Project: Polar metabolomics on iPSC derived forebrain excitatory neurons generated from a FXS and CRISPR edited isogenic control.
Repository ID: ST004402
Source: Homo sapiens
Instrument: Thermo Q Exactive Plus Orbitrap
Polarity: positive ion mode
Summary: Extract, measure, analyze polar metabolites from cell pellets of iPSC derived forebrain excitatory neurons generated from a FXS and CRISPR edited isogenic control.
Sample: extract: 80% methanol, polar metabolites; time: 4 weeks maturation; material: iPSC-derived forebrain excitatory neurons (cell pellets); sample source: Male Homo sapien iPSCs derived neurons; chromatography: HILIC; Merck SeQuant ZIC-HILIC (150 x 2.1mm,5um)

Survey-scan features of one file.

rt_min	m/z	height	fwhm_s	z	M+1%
4.40	186.112	4.1e5	22	1	12
4.40	222.116	3.8e5	23	1	17
4.40	128.071	3.2e5	29	-	-
4.40	200.100	7.3e4	19	-	-
4.42	89.108	6.5e4	54	-	-
4.42	200.081	5.7e4	10	-	-
4.42	73.085	3.8e4	9	-	-
4.42	191.085	3.7e4	12	-	-
4.42	215.077	3.7e4	22	-	-
4.44	134.027	4.4e5	10	-	-
4.44	180.102	3.0e5	26	-	-
4.44	191.048	1.1e5	22	-	-
4.44	206.154	4.8e4	56	-	-
4.47	88.022	2.9e5	25	-	-
4.47	170.096	9.1e4	191	-	-
4.47	101.060	4.6e4	26	-	-
4.47	179.130	3.0e4	9	-	-
4.49	133.079	4.5e4	54	-	-
4.49	128.090	4.0e4	49	-	-
4.49	244.118	3.8e4	25	-	-
4.49	211.144	3.2e4	19	-	-
4.52	405.199	1.2e5	90	-	-
4.52	182.081	9.5e4	29	-	-
4.52	222.085	6.8e4	17	-	-
4.52	201.089	5.6e4	23	-	-
4.52	183.088	4.4e4	14	-	-
4.52	269.211	4.0e4	9	-	-
4.52	238.180	3.6e4	17	-	-
4.54	243.103	2.7e5	20	-	-
4.54	154.086	2.3e5	25	-	-
4.54	162.112	1.6e5	43	-	-
4.54	160.097	1.5e5	26	-	-
4.54	220.109	1.4e5	17	-	-
4.54	183.077	7.4e4	14	-	-
4.54	453.188	6.9e4	29	-	-
4.54	238.107	4.9e4	28	-	-
4.54	118.099	4.0e4	7	-	-
4.56	305.124	2.3e5	19	-	-
4.56	163.098	2.2e5	187	-	-
4.56	264.082	1.7e5	22	-	-
